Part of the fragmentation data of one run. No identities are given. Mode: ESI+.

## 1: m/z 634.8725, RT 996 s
strong (>30%): 430.9119 362.9272 226.9502 225.0537
medium (5-30%): 498.9029 497.0079 413.2670 363.9283 362.9656 361.0236 311.0374 294.9341 267.9250 226.0496
weak (<5%): 498.9285 430.9648 336.7998 267.1051

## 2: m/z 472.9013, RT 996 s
strong (>30%): 226.9502 200.9521
medium (5-30%): 471.3183 470.3240 407.0272 397.7841 337.0612 336.9268 332.9341 294.9186 267.1012 225.0620 225.0546 216.9500 216.9232 208.8823 200.9768 199.1335

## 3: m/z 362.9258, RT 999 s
strong (>30%): 226.9525 225.0545
medium (5-30%): 361.3092 361.1609 323.0041 300.1667 285.0820 285.0251 265.0436 252.8874 230.9849 228.9528 226.9701 218.0902 215.9073 204.1198 200.8698 195.1251

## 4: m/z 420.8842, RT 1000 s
strong (>30%): 226.9513 216.9395 216.9350 216.9228
medium (5-30%): 419.2494 407.3423 381.2080 361.2132 350.9472 324.9632 293.0381 278.2278 247.1557 241.1591 239.1546 225.0565 218.9204 205.1666

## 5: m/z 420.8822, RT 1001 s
strong (>30%): 226.9489 218.9171 216.9180
medium (5-30%): 392.9536 384.9647 354.1290 352.8885 322.2452 282.8943 252.9069 246.1772 245.1167 239.1527 233.2214 225.0503 220.9343 198.9542 198.9067

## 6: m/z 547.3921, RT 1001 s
strong (>30%): 323.1481 305.1416 226.9533
medium (5-30%): 494.0671 489.8102 435.0491 419.3583 365.1421 362.9298 336.8142 330.8973 323.1091 306.1596 306.1416 274.9464 267.0995 225.0526 216.9205

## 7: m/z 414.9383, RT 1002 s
strong (>30%): 413.2713 226.9660 226.9488 225.0523
medium (5-30%): 388.0062 387.9874 330.9038 329.0435 288.9265 280.8860 278.8924 277.9078 277.0659 269.1520 262.8377 227.0530 226.0510 210.9747

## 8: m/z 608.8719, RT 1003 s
strong (>30%): 404.9150 336.9293 226.9513 225.0534 200.9503
medium (5-30%): 497.0303 472.9051 403.0756 362.9211 362.0291 361.0271 336.9496 309.2724 288.9227 267.0937 247.0298 226.9898 218.9194

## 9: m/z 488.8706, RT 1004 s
strong (>30%): 226.9511 225.0539 216.9232
medium (5-30%): 428.7979 420.8677 361.0350 354.9015 352.8856 288.9319 288.9201 284.9501 284.9088 283.0283 266.1688 230.9081 200.9541 198.9586 196.9018

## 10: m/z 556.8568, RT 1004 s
strong (>30%): 226.9526
medium (5-30%): 444.9883 430.9376 430.9202 420.9619 420.8794 371.2277 361.0336 361.0181 352.9171 352.8972 336.9164 327.0199 294.9470 288.9211 225.0518 216.9555 216.9217

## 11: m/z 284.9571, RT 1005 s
strong (>30%): 225.0485
medium (5-30%): 283.1467 270.1445 268.8754 255.0831 252.1576 251.1911 247.1557 245.1431 242.1157 241.0926 239.0764 238.1471 220.1704 216.9613 216.9185 209.1146 198.9888

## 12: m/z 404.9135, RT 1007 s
strong (>30%): 225.0557 200.9530
medium (5-30%): 388.2702 359.0374 339.1808 331.3300 310.9783 304.9703 288.0231 269.9525 267.1212 267.1061 239.2327 210.9805 209.1678 206.9597 198.8744 195.1251

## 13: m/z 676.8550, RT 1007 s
strong (>30%): 430.9094 226.9509 225.0509 200.9533
medium (5-30%): 663.4612 608.8863 540.8746 538.9769 472.9036 404.9115 381.3486 379.3385 362.9161 352.8920 336.9263 335.0411 247.0388 226.9689

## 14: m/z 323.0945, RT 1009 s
strong (>30%): 321.3198 245.1175 198.9553
medium (5-30%): 321.1936 305.1440 305.1307 298.2549 294.1213 292.1974 289.2559 283.0721 283.0514 272.2015 263.1703 255.0537 248.0638 247.1340 208.8845

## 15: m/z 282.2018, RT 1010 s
strong (>30%): 280.0930 251.1801 250.1774 216.9240 202.0536
medium (5-30%): 256.8759 249.2031 249.1137 228.0581 226.0812 221.2347 221.2211 221.0162 203.0689 203.0539 202.0017 197.9945 196.9963

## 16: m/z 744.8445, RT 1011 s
strong (>30%): 226.9509 200.9495
medium (5-30%): 608.8818 540.8844 472.8966 430.9148 411.9619 404.9194 379.0204 362.9229 361.0706 361.0237 336.9245 288.9187 265.0386 225.0537 218.9241 216.9161

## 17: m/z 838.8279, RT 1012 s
strong (>30%): 226.9520
medium (5-30%): 702.8668 566.9013 566.8810 498.9087 430.9206 430.9102 362.9260 361.0237 242.9275 226.9872 225.0505
weak (<5%): 770.8624 634.8670 564.9943 482.9798 430.8379 331.9271

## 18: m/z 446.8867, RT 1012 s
strong (>30%): 242.9240 226.9716 226.9545
medium (5-30%): 430.8898 334.7213 332.9397 304.8125 302.9819 273.2329 269.1415 266.9561 264.8617 248.0373 244.0250 242.0538 233.2307 224.9203 208.9641

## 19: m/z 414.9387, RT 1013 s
strong (>30%): 413.2638 226.9529 225.0558
medium (5-30%): 412.3707 395.3180 387.9850 368.0576 345.0795 345.0707 332.9509 327.0915 321.8331 317.8880 268.2457 226.9669 220.9511 216.9265 210.9780

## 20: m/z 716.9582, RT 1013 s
strong (>30%): 226.9525
medium (5-30%): 658.5715 657.5546 582.8726 482.9289 424.8940 362.9289 361.0288 294.9373 258.9631 242.9360 242.9257 226.9876 225.0649 225.0497 216.9240 201.0873 200.9538

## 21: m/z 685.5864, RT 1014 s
strong (>30%): 685.5840 226.9511
medium (5-30%): 566.8873 516.8588 430.9188 419.9784 414.9326 386.9850 346.9564 332.9568 305.8591 300.9364 232.9112 227.9462 226.0540 225.0522 200.9531 198.9617

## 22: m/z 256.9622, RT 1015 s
strong (>30%): 255.1711 254.9510 241.1591 241.0973 240.1024 239.1782 239.1285 234.9546 227.1205 224.0831 222.1167 217.8596 211.2073 210.1430 210.0898 199.0751 198.1863 195.1208

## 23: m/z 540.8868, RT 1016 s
strong (>30%): 336.9285 226.9518 200.9492
medium (5-30%): 404.9383 404.9319 379.0397 361.0317 336.9532 334.9327 330.8119 327.2003 317.9537 311.0338 270.9771 268.1001 226.9876 226.0570 225.0476

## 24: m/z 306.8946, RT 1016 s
strong (>30%): 245.1147
medium (5-30%): 305.3048 291.1203 288.8004 279.1068 271.0435 265.0411 260.2950 259.9000 248.9663 247.1316 247.1161 246.1435 244.2164 233.1139 229.1575 203.1455 197.0995

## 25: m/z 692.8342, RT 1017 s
strong (>30%): 362.9265 226.9507 225.0520 216.9226
medium (5-30%): 573.1760 566.8951 556.8478 498.9066 490.8755 488.9726 488.8742 469.3259 430.9178 420.8844 361.0311 294.9465 242.9225 200.9487

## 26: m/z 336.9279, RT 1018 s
strong (>30%): 245.1277 245.1142 225.0564
medium (5-30%): 316.1490 304.3183 303.3177 293.0380 285.0121 281.0435 276.0971 267.0999 265.1732 246.0955 236.8802 230.8848 226.8898 225.0902 204.9561

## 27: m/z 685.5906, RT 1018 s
strong (>30%): 685.5944 430.9131 226.9514 225.0512
medium (5-30%): 571.0037 538.8809 406.9515 384.3614 362.9289 361.0359 336.9229 306.8955 294.9302 274.8977 267.9207 216.9567 216.9330 200.9577

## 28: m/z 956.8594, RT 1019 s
strong (>30%): 956.8683 660.5999 659.5980 599.5029 226.9504
medium (5-30%): 661.6016 659.5651 602.5214 600.5145 599.6002 430.9164 397.3622 361.0298 263.2397 245.2285 226.9742 225.0526 216.9237

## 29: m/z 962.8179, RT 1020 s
strong (>30%): 962.8260 226.9517
medium (5-30%): 681.5863 660.6072 659.5915 621.4751 430.9102 362.9267
weak (<5%): 682.5769 682.5578 498.8925 362.9409 361.0282 336.9286 263.2354 242.9285 225.0541 216.9184

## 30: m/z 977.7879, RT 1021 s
strong (>30%): 977.8014 226.9510
medium (5-30%): 430.9171 362.9452 362.9276 361.0360 294.9251 242.9260 198.9555
weak (<5%): 921.3055 906.8264 598.8762 378.9054 336.9217 294.9376 293.0509 272.9408 216.9238

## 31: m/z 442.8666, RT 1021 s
strong (>30%): 346.9955 344.9890 260.8866 246.9446 238.9099 226.9524
medium (5-30%): 441.3386 384.2507 364.9789 339.0229 312.9833 306.8963 286.9459 260.9276 239.1479 238.9475 226.9951 201.0542

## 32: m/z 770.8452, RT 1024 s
strong (>30%): 226.9517
medium (5-30%): 634.8853 567.9017 566.8874 499.8983 498.9032 430.9176 362.9329 362.9243 361.0344 294.9371 293.0393 288.9267 227.9506 225.0496
weak (<5%): 408.8866 200.9507 198.9572

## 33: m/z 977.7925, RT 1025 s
strong (>30%): 977.7972 362.9254 226.9526
medium (5-30%): 953.8503 730.7532 608.8649 571.7700 570.9279 566.8889 430.9141 377.3174 294.9383 256.9641 226.9931 226.9813 225.0526 216.9229 200.9501

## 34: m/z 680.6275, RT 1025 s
strong (>30%): 384.3691 383.3650 226.9512
medium (5-30%): 664.4631 663.4503 495.2718 495.2568 430.9086 408.9222 383.4387 362.9265 361.0285 301.2862 281.2502 225.0522 216.9256 203.1786 198.9570

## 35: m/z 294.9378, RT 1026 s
strong (>30%): 226.9491 225.0558 203.0707
medium (5-30%): 293.1219 265.2654 264.2740 255.8880 234.9405 234.1504 227.0456 226.9982 226.9751 226.0516 221.1163 208.8822 204.0774 201.1453 200.9565

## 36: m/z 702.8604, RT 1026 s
strong (>30%): 430.9154 226.9512
medium (5-30%): 498.9026 431.9244 362.9271 361.0406 361.0284 226.9853 225.0533
weak (<5%): 566.8992 566.8806 498.8764 497.0059 432.9076 362.9763 243.9424 227.9536 200.9532

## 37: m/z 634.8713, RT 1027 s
strong (>30%): 430.9099 362.9291 226.9516 225.0530
medium (5-30%): 498.9044 363.9307 362.9535 362.0329 361.0262 294.9346 294.9212 293.0697 267.1067 265.0436 200.9547
weak (<5%): 430.9499 247.0377 216.9266

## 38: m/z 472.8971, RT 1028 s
strong (>30%): 226.9520 200.9537
medium (5-30%): 447.0117 432.8766 425.2569 415.4116 403.0589 345.0508 336.9257 285.9406 282.8892 267.1071 256.9671 254.9408 252.9982 225.0520 220.9201 208.8870

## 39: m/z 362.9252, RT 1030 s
strong (>30%): 226.9503 225.0541
medium (5-30%): 360.3235 305.0183 297.9271 293.0432 268.1328 257.1114 248.8794 245.1143 228.9512 227.0512 226.8944 226.0531 225.0659 224.9433 195.9942 194.9861

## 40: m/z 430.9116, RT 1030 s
strong (>30%): 226.9522
medium (5-30%): 226.9706 225.0535
weak (<5%): 429.3735 387.9802 371.0235 361.0232 295.0298 293.0708 293.0441 293.0349 228.9570 227.9875 227.9534 227.1251 227.0189 226.9950 226.0537

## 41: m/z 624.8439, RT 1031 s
strong (>30%): 430.9131 420.8789 362.9243 226.9521
medium (5-30%): 555.8920 488.8805 420.8987 361.0314 357.0040 352.9199 352.8964 265.0437 242.9285 227.9540 226.9696 225.0514 216.9214 200.9495

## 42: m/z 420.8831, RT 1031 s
strong (>30%): 226.9495 216.9239
medium (5-30%): 344.9933 303.1764 303.0165 294.8741 288.9161 284.9418 255.2140 245.1187 238.9299 237.9487 226.9728 225.0718 225.0526 220.9346 199.1140 198.9715

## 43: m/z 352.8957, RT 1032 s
strong (>30%): 245.1189 216.9325 203.0690
medium (5-30%): 338.3524 309.9467 302.8646 280.9101 254.8923 246.1075 240.8810 227.8986 227.0651 226.9483 226.8898 218.9229 216.9494 203.0953 203.0646

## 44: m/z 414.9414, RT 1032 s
strong (>30%): 413.2620 347.0812 226.9509 225.0568 210.9785
medium (5-30%): 413.3919 413.3611 413.2888 397.2824 388.0048 387.9795 345.0761 335.2256 277.9054 225.0443 222.9081 220.9277 200.9544

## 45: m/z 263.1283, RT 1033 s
strong (>30%): 203.0701
medium (5-30%): 263.1281 248.1458 247.2375 245.0543 235.1118 235.0554 231.1500 223.2086 222.1144 221.0835 219.1131 219.0928 219.0542 205.0635 203.0560 202.1279 201.0281

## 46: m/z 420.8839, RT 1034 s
strong (>30%): 226.9522 225.0561 218.9196 216.9242
medium (5-30%): 419.3315 419.2580 288.9186 255.9835 239.1482 236.9320 236.8731 227.9517 226.9713 225.0397 220.9342 216.9110 200.9695 200.8588

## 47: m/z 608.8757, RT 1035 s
strong (>30%): 404.9147 336.9281 226.9508 225.0511 200.9529
medium (5-30%): 474.9214 472.9023 472.8836 407.0110 361.0289 336.9522 293.0353 267.1022 265.0407 257.2437 225.0633 220.9295 200.9391

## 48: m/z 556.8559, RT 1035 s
strong (>30%): 420.8948 371.2242 362.9201 361.0285 352.8999 288.9245 226.9642 226.9511 225.0524 216.9213
medium (5-30%): 420.9008 420.8883 372.2349 354.8966 327.0163 300.8974 284.9096 284.9044

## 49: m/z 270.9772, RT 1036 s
strong (>30%): 225.0531
medium (5-30%): 269.2068 255.2150 252.1041 242.1133 238.0502 229.1760 228.0997 226.0674 226.0526 225.0856 217.1011 211.0938 207.1138 205.2038 205.0832 204.0728 200.0786

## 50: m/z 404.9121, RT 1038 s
strong (>30%): 225.0505 200.9516
medium (5-30%): 403.3110 365.1485 365.1310 360.0009 345.0773 341.2532 311.0437 297.0241 226.9465 219.8752 216.9240 209.0371 203.9383 201.8776 200.9737 195.1228

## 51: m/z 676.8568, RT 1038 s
strong (>30%): 226.9516 200.9512
medium (5-30%): 663.4686 540.9091 540.8848 472.8998 430.9054 404.9336 404.9133 403.0662 380.0140 379.0251 362.9297 361.0312 336.9238 254.9473 232.9084 225.0528

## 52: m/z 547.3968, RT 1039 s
strong (>30%): 305.1391 226.9520
medium (5-30%): 494.0639 489.8204 471.7919 367.0598 365.1473 365.1320 362.9332 325.0055 323.1516 314.8303 306.1390 305.1670 232.9116 225.0502 216.9222 211.0248

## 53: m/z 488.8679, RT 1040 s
strong (>30%): 226.9512 225.0525 218.9211 216.9230
medium (5-30%): 436.9245 418.9823 377.2759 361.0254 293.0384 288.9276 282.9778 248.9470 239.1048 227.9543 226.0489 220.9229 200.9535 197.1209

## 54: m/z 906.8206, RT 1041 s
strong (>30%): 226.9518
medium (5-30%): 605.5461 566.8754 540.8848 498.9049 446.8738 430.9122 382.7937 362.9272 362.0316 361.0270 336.9220 270.9804 243.9447 226.9751 225.0470 216.9191
weak (<5%): 228.9556

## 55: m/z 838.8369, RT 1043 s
strong (>30%): 226.9505
medium (5-30%): 702.8635 634.8834 566.8851 498.8980 430.9052 362.9292 294.9384 227.9525 226.9765 225.0603
weak (<5%): 703.8482 702.9136 446.8981 434.9666 430.9502 361.0263 198.9527

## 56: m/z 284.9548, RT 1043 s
strong (>30%): 283.2626 283.2111 283.0823 267.1511 266.2886 252.1940 245.1214 243.8815 241.0949 237.1866 226.1341 223.1125 219.2129 216.9184 211.1984 208.9110 201.1280 196.0928

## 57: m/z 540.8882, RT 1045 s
strong (>30%): 336.9270 226.9513 200.9530
medium (5-30%): 404.9663 404.9302 404.9161 403.0701 379.0274 336.9684 336.9444 330.8376 327.1982 294.9209 270.9820 268.9394 225.0507 216.9253 200.9851

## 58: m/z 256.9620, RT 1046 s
strong (>30%): 255.2566 239.1498 239.1214 234.9522 225.0447 224.2137 221.1550 215.0444 213.0422 211.2073
medium (5-30%): 237.0994 221.9388 202.9056

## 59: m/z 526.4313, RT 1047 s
strong (>30%): 327.1994 226.9528 225.0533 198.9565
medium (5-30%): 523.5931 509.4057 430.9093 402.9153 361.0326 352.8987 334.9295 275.8957 272.9470 265.0444 256.9619 226.9744 226.0579 200.9514

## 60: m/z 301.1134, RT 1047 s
strong (>30%): 245.1204
medium (5-30%): 299.1596 298.3394 287.1508 285.1698 284.2941 273.1215 272.1004 265.2155 265.0685 250.1634 245.1694 243.1243 232.9830 217.0154 215.1252 211.1962
weak (<5%): 207.8172

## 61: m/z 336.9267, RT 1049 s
strong (>30%): 246.1234 245.1159 225.0502
medium (5-30%): 335.1976 321.3334 317.1760 304.9114 280.9127 278.1868 268.2833 267.1286 266.9960 254.8923 247.9938 243.9030 239.1640 200.9535 198.1410

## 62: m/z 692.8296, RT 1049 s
strong (>30%): 226.9528 225.0530
medium (5-30%): 556.8492 490.8598 488.8594 469.3282 430.9107 422.8673 420.8831 363.9248 362.9219 361.0255 267.1020 242.9275 220.9265 216.9468 216.9224 200.9532

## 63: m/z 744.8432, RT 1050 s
strong (>30%): 472.8995 226.9502 200.9516
medium (5-30%): 608.8777 490.9047 476.9279 454.9601 430.9118 362.9430 362.9216 361.0247 352.8939 336.9289 293.0410 226.9774 225.0546 216.9260 200.9805

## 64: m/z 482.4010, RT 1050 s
strong (>30%): 283.1778 226.9505
medium (5-30%): 437.9490 406.3602 387.9851 379.8035 367.0626 361.0474 345.0813 345.0445 321.1057 288.9225 285.0454 280.9332 280.8903 225.0524 208.8790 200.9496

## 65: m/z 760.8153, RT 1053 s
strong (>30%): 226.9525
medium (5-30%): 430.9168 362.9264 352.9029 294.9370 288.9177 284.9460 225.0541 216.9231 200.9526
weak (<5%): 580.9531 558.8524 438.8385 404.9044 361.0283 336.9324 242.9210 216.9392

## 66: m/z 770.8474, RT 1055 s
strong (>30%): 226.9510
medium (5-30%): 634.8740 566.9092 566.8914 498.9100 430.9118 362.9303 361.0257 294.9362 293.0404 242.9281 225.0562 198.9575
weak (<5%): 635.8843 634.8939 431.9158 227.9563 226.9970

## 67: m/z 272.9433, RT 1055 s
strong (>30%): 226.0604 225.0856 225.0526 225.0417
medium (5-30%): 271.2501 271.1694 257.3029 256.1697 254.1694 254.0669 228.0765 227.0512 225.1292 224.8790 214.0018 212.0335 204.0760 203.0691

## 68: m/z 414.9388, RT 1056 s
strong (>30%): 413.2651 387.9864 345.0804 249.0653 227.9517 226.9534 225.0546 216.9162
medium (5-30%): 397.3913 344.0869 329.0406 289.8210 288.9173 280.8844 277.0705 220.9324 207.0992 205.1248

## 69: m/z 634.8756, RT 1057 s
strong (>30%): 430.9117 362.9255 226.9512
medium (5-30%): 566.8959 498.9072 431.9171 363.9324 361.0316 361.0247 294.9362 226.0547 225.0554 216.9172 198.9542
weak (<5%): 634.8701 519.9600 498.0040 265.0376

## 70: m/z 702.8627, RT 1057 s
strong (>30%): 430.9137 362.9277 226.9505
medium (5-30%): 566.8921 498.9050 430.9543 383.0112 362.9555 361.0292 227.9540 226.9662 225.0526 200.9546
weak (<5%): 430.8765 338.9155 262.9247 226.9809 218.9138

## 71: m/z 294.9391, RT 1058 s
strong (>30%): 226.9521
medium (5-30%): 278.2047 265.0461 264.1919 254.8948 237.1253 235.2103 233.1606 227.9563 227.0420 226.9935 226.9682 226.0489 225.0544 221.0639 220.1772 205.8754 203.0701

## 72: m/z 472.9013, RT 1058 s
strong (>30%): 336.9311 226.9529 200.9526
medium (5-30%): 379.3621 379.0292 345.0331 338.9073 333.0303 295.9223 294.2131 288.9200 268.9569 268.9468 225.0649 225.0501 218.9233 216.9319 200.9772

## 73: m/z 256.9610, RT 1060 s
strong (>30%): 242.2461 240.0897 239.1995 228.0349 226.1525 225.0420 223.1720 223.1125 221.1049 214.9860 213.0824 212.8300 210.1030 205.2016 200.1002 198.1843 195.1721
medium (5-30%): 252.8654

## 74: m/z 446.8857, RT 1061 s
strong (>30%): 262.9294 242.9272 226.9511
medium (5-30%): 432.8829 428.8947 403.8690 398.8748 367.0024 314.9824 311.1444 296.9687 257.9638 247.0570 243.9389 242.0252 240.8905 205.0108 200.9561
